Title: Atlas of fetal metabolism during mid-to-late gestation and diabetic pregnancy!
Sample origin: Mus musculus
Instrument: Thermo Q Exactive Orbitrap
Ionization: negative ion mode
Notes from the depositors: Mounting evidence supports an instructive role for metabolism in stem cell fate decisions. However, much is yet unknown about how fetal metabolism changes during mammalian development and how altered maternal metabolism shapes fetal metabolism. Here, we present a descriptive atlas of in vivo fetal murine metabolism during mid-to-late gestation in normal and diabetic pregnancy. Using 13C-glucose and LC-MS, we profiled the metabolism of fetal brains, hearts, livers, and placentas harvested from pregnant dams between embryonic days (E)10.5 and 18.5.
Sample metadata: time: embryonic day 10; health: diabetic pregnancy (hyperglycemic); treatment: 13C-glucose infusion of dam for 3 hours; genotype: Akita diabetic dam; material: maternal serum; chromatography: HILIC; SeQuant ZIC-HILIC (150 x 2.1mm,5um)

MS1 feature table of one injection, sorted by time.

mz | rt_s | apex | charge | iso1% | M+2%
234.9310 | 706 | 1.3e4 | - | - | -
272.9206 | 706 | 1.2e4 | - | - | -
194.9506 | 706 | 1.1e4 | - | - | -
138.9398 | 710 | 5.2e4 | - | - | -
182.9300 | 710 | 4.6e4 | - | - | -
320.8940 | 710 | 4.3e4 | - | - | -
300.9015 | 710 | 2.3e4 | - | - | -
260.9277 | 710 | 2.0e4 | - | - | -
323.1445 | 710 | 2.0e4 | - | - | -
299.9120 | 710 | 1.7e4 | - | - | -
178.9017 | 710 | 1.7e4 | - | - | -
360.8861 | 710 | 1.7e4 | - | - | -
392.8613 | 710 | 1.4e4 | - | - | -
138.9088 | 714 | 1.5e4 | - | - | -
183.0272 | 717 | 9.1e4 | - | - | -
153.0652 | 717 | 4.6e4 | - | - | -
357.0255 | 717 | 3.2e4 | - | - | -
327.0300 | 717 | 2.9e4 | - | - | -
303.0116 | 717 | 1.7e4 | - | - | -
135.0547 | 717 | 1.4e4 | - | - | -
287.0378 | 721 | 7.8e4 | - | - | -
246.9905 | 721 | 4.1e4 | - | - | -
307.0277 | 721 | 2.1e4 | - | - | -
237.0903 | 721 | 1.3e4 | - | - | -
291.0539 | 724 | 8.8e4 | - | - | -
385.0144 | 724 | 5.0e4 | - | - | -
267.0354 | 724 | 4.8e4 | - | - | -
476.1427 | 724 | 3.8e4 | - | - | -
455.1251 | 724 | 3.1e4 | - | - | -
574.0681 | 724 | 2.7e4 | - | - | -
251.9616 | 724 | 2.7e4 | - | - | -
196.8930 | 724 | 2.0e4 | - | - | -
417.1525 | 724 | 1.9e4 | - | - | -
381.0874 | 724 | 1.8e4 | - | - | -
285.0147 | 724 | 1.8e4 | - | - | -
305.0614 | 724 | 1.8e4 | - | - | -
301.0640 | 724 | 1.8e4 | - | - | -
359.1055 | 724 | 1.8e4 | - | - | -
553.1007 | 724 | 1.7e4 | - | - | -
596.0499 | 724 | 1.6e4 | - | - | -
459.1404 | 724 | 1.6e4 | - | - | -
230.0746 | 724 | 1.5e4 | - | - | -
196.9018 | 724 | 1.3e4 | - | - | -
226.1072 | 724 | 1.3e4 | - | - | -
319.0619 | 727 | 4.8e5 | 1 | 10 | 6
237.1231 | 727 | 3.7e5 | 1 | 14 | -
194.9043 | 727 | 3.6e5 | - | - | -
229.0792 | 727 | 2.8e5 | 1 | 9 | -
169.0966 | 727 | 2.6e5 | 1 | 8 | -
353.1766 | 727 | 1.8e5 | 1 | 10 | -
251.0612 | 727 | 1.6e5 | 1 | 7 | -
433.1426 | 727 | 1.6e5 | 1 | 13 | -
291.2026 | 727 | 1.5e5 | 1 | 10 | -
145.0769 | 727 | 1.4e5 | - | - | -
241.0848 | 727 | 1.4e5 | - | - | -
145.1149 | 727 | 1.2e5 | - | - | -
145.0906 | 727 | 1.1e5 | - | - | -
243.0739 | 727 | 1.1e5 | - | - | -
145.1427 | 727 | 1.1e5 | - | - | -
145.0918 | 727 | 1.1e5 | - | - | -
145.0491 | 727 | 1.0e5 | - | - | -
269.0720 | 727 | 1.0e5 | - | - | -
419.1481 | 727 | 9.7e4 | - | - | -
146.0937 | 727 | 8.5e4 | - | - | -
117.9270 | 727 | 7.4e4 | - | - | -
308.0561 | 727 | 7.3e4 | - | - | -
345.0580 | 727 | 7.0e4 | - | - | -
397.1661 | 727 | 7.0e4 | - | - | -
334.1403 | 727 | 6.9e4 | - | - | -
481.2706 | 727 | 6.3e4 | - | - | -
356.1844 | 727 | 6.3e4 | - | - | -
145.1025 | 727 | 6.3e4 | - | - | -
281.0297 | 727 | 5.7e4 | - | - | -
195.9042 | 727 | 5.6e4 | - | - | -
329.1580 | 727 | 5.6e4 | - | - | -
182.8988 | 727 | 5.6e4 | - | - | -
245.0532 | 727 | 5.4e4 | - | - | -
351.1812 | 727 | 5.2e4 | - | - | -
427.0062 | 727 | 5.2e4 | - | - | -
343.0327 | 727 | 4.4e4 | - | - | -
145.0854 | 727 | 4.3e4 | - | - | -
223.0866 | 727 | 4.3e4 | - | - | -
423.0353 | 727 | 4.1e4 | - | - | -
115.9190 | 727 | 4.0e4 | - | - | -
154.0604 | 727 | 3.8e4 | - | - | -
199.0682 | 727 | 3.6e4 | - | - | -
449.1166 | 727 | 3.4e4 | - | - | -
447.0060 | 727 | 3.3e4 | - | - | -
245.0222 | 727 | 3.2e4 | - | - | -
145.0889 | 727 | 3.2e4 | - | - | -
145.1176 | 727 | 3.1e4 | - | - | -
521.2629 | 727 | 3.0e4 | - | - | -
356.8964 | 727 | 3.0e4 | - | - | -
165.0627 | 727 | 3.0e4 | - | - | -
114.9324 | 727 | 3.0e4 | - | - | -
601.2294 | 727 | 3.0e4 | - | - | -
479.2756 | 727 | 2.9e4 | - | - | -
145.1090 | 727 | 2.9e4 | - | - | -
325.1604 | 727 | 2.9e4 | - | - | -
118.0492 | 727 | 2.9e4 | - | - | -
201.0632 | 727 | 2.8e4 | - | - | -
413.1389 | 727 | 2.8e4 | - | - | -
238.1072 | 727 | 2.6e4 | - | - | -
524.9830 | 727 | 2.5e4 | - | - | -
435.1217 | 727 | 2.4e4 | - | - | -
475.1332 | 727 | 2.3e4 | - | - | -
457.0177 | 727 | 2.3e4 | - | - | -
191.0091 | 727 | 2.2e4 | - | - | -
425.0237 | 727 | 2.2e4 | - | - | -
369.1505 | 727 | 2.0e4 | - | - | -
615.0921 | 727 | 2.0e4 | - | - | -
504.9842 | 727 | 1.9e4 | - | - | -
397.0390 | 727 | 1.9e4 | - | - | -
118.9252 | 727 | 1.7e4 | - | - | -
188.0915 | 727 | 1.7e4 | - | - | -
595.0926 | 727 | 1.7e4 | - | - | -
587.2342 | 727 | 1.6e4 | - | - | -
209.0286 | 727 | 1.5e4 | - | - | -
377.1603 | 727 | 1.4e4 | - | - | -
141.0653 | 727 | 1.3e4 | - | - | -
285.0918 | 727 | 1.2e4 | - | - | -
545.2469 | 727 | 1.2e4 | - | - | -
203.0552 | 727 | 1.2e4 | - | - | -
217.0147 | 727 | 1.1e4 | - | - | -
145.1032 | 731 | 7.1e4 | - | - | -
306.0752 | 731 | 6.9e4 | - | - | -
145.0799 | 731 | 5.4e4 | - | - | -
278.9193 | 731 | 4.8e4 | - | - | -
145.0724 | 731 | 4.0e4 | - | - | -
293.1746 | 731 | 3.2e4 | - | - | -
349.0295 | 731 | 3.0e4 | - | - | -
181.0576 | 731 | 2.7e4 | - | - | -
327.0479 | 731 | 2.5e4 | - | - | -
591.1222 | 731 | 2.3e4 | - | - | -
120.0108 | 731 | 2.1e4 | - | - | -
143.0807 | 731 | 2.0e4 | - | - | -
428.9946 | 731 | 1.9e4 | - | - | -
367.0402 | 731 | 1.9e4 | - | - | -
192.9100 | 731 | 1.8e4 | - | - | -
338.8852 | 731 | 1.8e4 | - | - | -
351.0185 | 731 | 1.6e4 | - | - | -
185.0800 | 731 | 1.6e4 | - | - | -
344.0616 | 731 | 1.6e4 | - | - | -
170.0807 | 731 | 1.5e4 | - | - | -
316.8877 | 731 | 1.5e4 | - | - | -
535.1254 | 731 | 1.2e4 | - | - | -
429.1579 | 731 | 1.2e4 | - | - | -
185.1168 | 731 | 1.2e4 | - | - | -
293.0777 | 731 | 1.2e4 | - | - | -
497.1152 | 731 | 1.1e4 | - | - | -
145.1217 | 734 | 3.3e4 | - | - | -
445.0169 | 734 | 2.5e4 | - | - | -
389.0219 | 734 | 2.0e4 | - | - | -
426.0098 | 734 | 1.3e4 | - | - | -
374.1325 | 734 | 1.3e4 | - | - | -
127.0748 | 734 | 1.3e4 | - | - | -
94.9914 | 738 | 9.1e4 | - | - | -
138.9859 | 738 | 3.8e4 | - | - | -
466.9988 | 738 | 2.3e4 | - | - | -
379.0408 | 738 | 1.3e4 | - | - | -
258.9198 | 741 | 1.4e5 | - | - | -
182.9794 | 741 | 3.0e4 | - | - | -
260.9088 | 741 | 1.9e4 | - | - | -
276.9306 | 744 | 1.2e5 | - | - | -
228.9305 | 744 | 2.9e4 | - | - | -
259.9194 | 744 | 2.2e4 | - | - | -
300.9012 | 744 | 1.6e4 | - | - | -
278.9273 | 744 | 1.3e4 | - | - | -
300.9090 | 744 | 1.2e4 | - | - | -
398.8710 | 744 | 1.1e4 | - | - | -
221.9345 | 744 | 1.1e4 | - | - | -
363.1721 | 748 | 1.5e4 | - | - | -
341.1900 | 751 | 6.7e4 | - | - | -
173.1260 | 751 | 4.8e4 | - | - | -
337.0256 | 751 | 1.4e4 | - | - | -
237.9065 | 751 | 1.1e4 | - | - | -
182.9543 | 754 | 9.2e4 | - | - | -
182.8962 | 754 | 8.2e4 | - | - | -
184.9513 | 754 | 2.8e4 | - | - | -
271.0802 | 758 | 1.8e5 | 1 | 8 | -
293.0619 | 758 | 1.5e5 | 1 | 8 | -
173.0787 | 758 | 8.9e4 | - | - | -
173.0435 | 758 | 7.1e4 | - | - | -
173.0944 | 758 | 6.1e4 | - | - | -
173.1297 | 758 | 5.2e4 | - | - | -
173.1652 | 758 | 5.0e4 | - | - | -
558.3010 | 758 | 2.9e4 | - | - | -
173.0922 | 758 | 2.3e4 | - | - | -
173.1170 | 758 | 1.8e4 | - | - | -
94.9688 | 758 | 1.8e4 | - | - | -
273.0595 | 758 | 1.8e4 | - | - | -
569.1566 | 758 | 1.7e4 | - | - | -
173.1153 | 758 | 1.6e4 | - | - | -
387.1114 | 758 | 1.4e4 | - | - | -
475.0115 | 758 | 1.3e4 | - | - | -
453.0292 | 758 | 1.3e4 | - | - | -
173.0859 | 758 | 1.3e4 | - | - | -
196.0820 | 758 | 1.2e4 | - | - | -
173.0892 | 758 | 1.2e4 | - | - | -
172.0964 | 758 | 1.1e4 | - | - | -
521.3249 | 761 | 4.3e5 | 1 | 25 | -
235.0775 | 761 | 1.7e5 | 1 | 8 | -
391.1782 | 761 | 1.6e5 | 1 | 13 | -
174.1003 | 761 | 1.4e5 | - | - | -
543.3068 | 761 | 1.3e5 | 1 | 24 | -
178.0582 | 761 | 1.3e5 | - | - | -
384.1904 | 761 | 1.2e5 | 1 | 15 | -
445.1910 | 761 | 1.1e5 | 1 | 13 | -
257.0855 | 761 | 1.0e5 | - | - | -
695.4363 | 761 | 9.2e4 | - | - | -
156.0761 | 761 | 8.2e4 | - | - | -
211.0587 | 761 | 7.7e4 | - | - | -
373.0641 | 761 | 7.6e4 | 1 | 16 | -
565.2886 | 761 | 7.5e4 | 1 | 26 | -
182.9379 | 761 | 7.4e4 | - | - | -
467.1726 | 761 | 7.1e4 | - | - | -
385.1702 | 761 | 5.6e4 | - | - | -
184.9664 | 761 | 5.3e4 | - | - | -
619.3019 | 761 | 5.2e4 | - | - | -
451.0411 | 761 | 4.9e4 | - | - | -
355.0537 | 761 | 4.3e4 | - | - | -
717.4182 | 761 | 4.0e4 | - | - | -
251.0929 | 761 | 3.8e4 | - | - | -
489.1546 | 761 | 3.6e4 | - | - | -
475.1597 | 761 | 3.6e4 | - | - | -
407.1518 | 761 | 2.9e4 | - | - | -
583.3253 | 761 | 2.8e4 | - | - | -
485.0236 | 761 | 2.6e4 | - | - | -
251.0516 | 761 | 2.5e4 | - | - | -
329.0699 | 761 | 2.4e4 | - | - | -
395.0457 | 761 | 2.3e4 | - | - | -
580.2829 | 761 | 2.3e4 | - | - | -
641.2842 | 761 | 2.3e4 | - | - | -
587.2704 | 761 | 2.0e4 | - | - | -
739.3998 | 761 | 2.0e4 | - | - | -
372.0679 | 761 | 1.9e4 | - | - | -
435.1675 | 761 | 1.8e4 | - | - | -
629.1234 | 761 | 1.8e4 | - | - | -
184.9685 | 761 | 1.7e4 | - | - | -
529.1643 | 761 | 1.7e4 | - | - | -
547.1750 | 761 | 1.6e4 | - | - | -
309.0358 | 761 | 1.6e4 | - | - | -
321.0835 | 761 | 1.6e4 | - | - | -
453.1781 | 761 | 1.5e4 | - | - | -
663.2654 | 761 | 1.4e4 | - | - | -
413.1597 | 761 | 1.4e4 | - | - | -
491.1334 | 761 | 1.4e4 | - | - | -
433.0305 | 761 | 1.2e4 | - | - | -
591.1381 | 761 | 1.2e4 | - | - | -
565.1468 | 761 | 1.2e4 | - | - | -
279.0674 | 764 | 1.0e5 | 1 | 11 | -
182.9558 | 764 | 8.5e4 | - | - | -
362.1463 | 764 | 4.5e4 | - | - | -
455.0124 | 764 | 3.4e4 | 1 | 23 | -
377.0356 | 764 | 2.8e4 | - | - | -
295.0412 | 764 | 2.7e4 | - | - | -
407.0467 | 764 | 2.2e4 | - | - | -
417.0279 | 764 | 1.9e4 | - | - | -
104.9984 | 764 | 1.9e4 | - | - | -
126.0544 | 764 | 1.4e4 | - | - | -
450.0447 | 764 | 1.4e4 | - | - | -
473.0222 | 764 | 1.2e4 | - | - | -
354.0576 | 764 | 1.2e4 | - | - | -
331.0176 | 764 | 1.1e4 | - | - | -
365.1900 | 764 | 1.1e4 | - | - | -
301.0492 | 767 | 8.0e4 | - | - | -
315.0437 | 767 | 5.1e4 | - | - | -
173.1115 | 767 | 3.9e4 | - | - | -
173.0758 | 767 | 3.2e4 | - | - | -
476.9941 | 767 | 2.0e4 | - | - | -
173.1200 | 767 | 1.2e4 | - | - | -
317.0230 | 771 | 1.9e4 | - | - | -
440.8701 | 771 | 1.2e4 | - | - | -
185.0274 | 774 | 2.9e4 | - | - | -
380.9038 | 774 | 2.6e4 | - | - | -
242.9601 | 774 | 2.4e4 | - | - | -
302.9268 | 774 | 2.0e4 | - | - | -
360.8672 | 774 | 1.8e4 | - | - | -
260.9166 | 774 | 1.3e4 | - | - | -
198.9528 | 778 | 1.9e5 | - | - | -
164.9823 | 778 | 4.0e4 | - | - | -
317.8724 | 778 | 3.9e4 | - | - | -
186.9639 | 778 | 1.6e4 | - | - | -
379.9073 | 778 | 1.3e4 | - | - | -
94.9914 | 781 | 1.5e5 | - | - | -
220.9348 | 781 | 1.0e5 | - | - | -
196.9744 | 781 | 2.3e4 | - | - | -
112.9356 | 785 | 3.8e5 | - | - | -
209.1004 | 785 | 1.1e5 | - | - | -
280.9018 | 785 | 3.1e4 | - | - | -
249.0933 | 785 | 3.1e4 | - | - | -
307.0778 | 785 | 2.4e4 | - | - | -
277.9301 | 785 | 2.1e4 | - | - | -
163.9858 | 785 | 2.1e4 | - | - | -
293.0830 | 785 | 1.7e4 | - | - | -
285.0956 | 785 | 1.6e4 | - | - | -
264.9423 | 785 | 1.6e4 | - | - | -
315.0646 | 785 | 1.6e4 | - | - | -
178.9017 | 785 | 1.2e4 | - | - | -
470.0065 | 785 | 1.2e4 | - | - | -
197.9563 | 788 | 5.4e4 | - | - | -
300.9017 | 788 | 1.9e4 | - | - | -
182.9268 | 788 | 1.7e4 | - | - | -
241.9638 | 788 | 1.2e4 | - | - | -
298.9122 | 792 | 1.4e5 | 1 | 16 | 8
319.8975 | 792 | 1.9e4 | - | - | -
378.8779 | 792 | 1.4e4 | - | - | -
221.9346 | 792 | 1.3e4 | - | - | -
183.0296 | 795 | 7.7e4 | - | - | -
182.9865 | 795 | 6.8e4 | - | - | -
182.8984 | 795 | 6.5e4 | - | - | -
257.9235 | 795 | 3.7e4 | - | - | -
219.9385 | 795 | 2.8e4 | - | - | -
160.9679 | 795 | 2.3e4 | - | - | -
338.8850 | 795 | 1.5e4 | - | - | -
358.8787 | 799 | 3.7e4 | - | - | -
260.9281 | 799 | 3.4e4 | - | - | -
199.9523 | 799 | 2.3e4 | - | - | -
320.8945 | 802 | 6.3e4 | - | - | -
136.9605 | 802 | 3.8e4 | - | - | -
238.9855 | 802 | 2.0e4 | - | - | -
236.9090 | 802 | 1.4e4 | - | - | -
254.9805 | 806 | 9.0e4 | - | - | -
297.9159 | 806 | 3.9e4 | - | - | -
275.9340 | 806 | 3.6e4 | - | - | -
400.8589 | 806 | 1.6e4 | - | - | -
288.9858 | 806 | 1.4e4 | - | - | -
360.8864 | 810 | 2.7e4 | - | - | -
118.9499 | 813 | 6.6e4 | - | - | -
196.9274 | 813 | 3.4e4 | - | - | -
282.9096 | 813 | 1.2e4 | - | - | -
398.8708 | 817 | 2.5e4 | - | - | -
191.0273 | 820 | 1.2e4 | - | - | -
496.8346 | 820 | 1.1e4 | - | - | -
184.9879 | 823 | 2.7e4 | - | - | -
191.0471 | 823 | 1.5e4 | - | - | -
118.9406 | 827 | 9.6e4 | - | - | -
282.8544 | 827 | 8.4e4 | - | - | -
358.8488 | 827 | 3.0e4 | - | - | -
276.8464 | 827 | 2.7e4 | - | - | -
322.8467 | 827 | 2.6e4 | - | - | -
471.9591 | 827 | 2.4e4 | - | - | -
311.1674 | 827 | 2.3e4 | - | - | -
442.7864 | 827 | 2.2e4 | - | - | -
135.9434 | 827 | 2.0e4 | - | - | -
400.8242 | 827 | 1.9e4 | - | - | -
402.8127 | 827 | 1.8e4 | - | - | -
280.8589 | 827 | 1.7e4 | - | - | -
298.8280 | 827 | 1.7e4 | - | - | -
260.8725 | 830 | 3.0e5 | - | - | -
398.8224 | 830 | 1.8e5 | - | - | -
336.8968 | 830 | 7.9e4 | 1 | 21 | 12
420.8045 | 830 | 5.7e4 | - | - | -
358.8361 | 830 | 3.9e4 | - | - | -
378.8418 | 830 | 3.6e4 | - | - | -
198.9073 | 830 | 2.9e4 | - | - | -
380.8309 | 830 | 2.5e4 | - | - | -
342.8634 | 830 | 2.2e4 | - | - | -
240.8947 | 830 | 2.1e4 | - | - | -
234.9124 | 830 | 2.0e4 | - | - | -
388.8184 | 830 | 1.6e4 | - | - | -
493.9409 | 830 | 1.3e4 | - | - | -
252.9231 | 834 | 5.4e4 | - | - | -
272.8821 | 834 | 3.8e4 | - | - | -
335.9005 | 834 | 2.3e4 | - | - | -
270.9242 | 834 | 1.6e4 | - | - | -
372.9689 | 834 | 1.4e4 | - | - | -
174.9454 | 838 | 1.1e5 | - | - | -
438.8015 | 838 | 1.7e4 | - | - | -
330.9005 | 838 | 1.4e4 | - | - | -
340.8383 | 841 | 2.7e5 | - | - | -
158.9237 | 841 | 1.9e5 | - | - | -
362.8204 | 841 | 9.5e4 | - | - | -
183.0273 | 841 | 8.6e4 | - | - | -
438.8145 | 841 | 2.9e4 | - | - | -
384.8021 | 841 | 2.9e4 | - | - | -
551.9254 | 841 | 2.6e4 | - | - | -
356.8124 | 841 | 2.3e4 | - | - | -
320.8607 | 841 | 2.1e4 | - | - | -
460.7971 | 841 | 1.7e4 | - | - | -
360.8251 | 841 | 1.7e4 | - | - | -
378.7942 | 841 | 1.7e4 | - | - | -
573.9068 | 841 | 1.5e4 | - | - | -
529.9427 | 841 | 1.5e4 | - | - | -
270.0067 | 841 | 1.5e4 | - | - | -
414.8735 | 841 | 1.4e4 | - | - | -
556.7706 | 841 | 1.3e4 | - | - | -
510.8734 | 841 | 1.2e4 | - | - | -
139.0054 | 841 | 1.1e4 | - | - | -
94.9688 | 845 | 1.9e4 | - | - | -
484.8773 | 845 | 1.8e4 | - | - | -
388.8900 | 845 | 1.8e4 | - | - | -
343.0618 | 852 | 2.0e4 | - | - | -
478.7885 | 852 | 1.7e4 | - | - | -
184.9861 | 855 | 3.1e4 | - | - | -
408.8882 | 855 | 2.3e4 | - | - | -
215.0459 | 855 | 1.4e4 | - | - | -
258.9023 | 855 | 1.4e4 | - | - | -
184.9521 | 858 | 2.4e4 | - | - | -
310.9008 | 858 | 1.6e4 | - | - | -
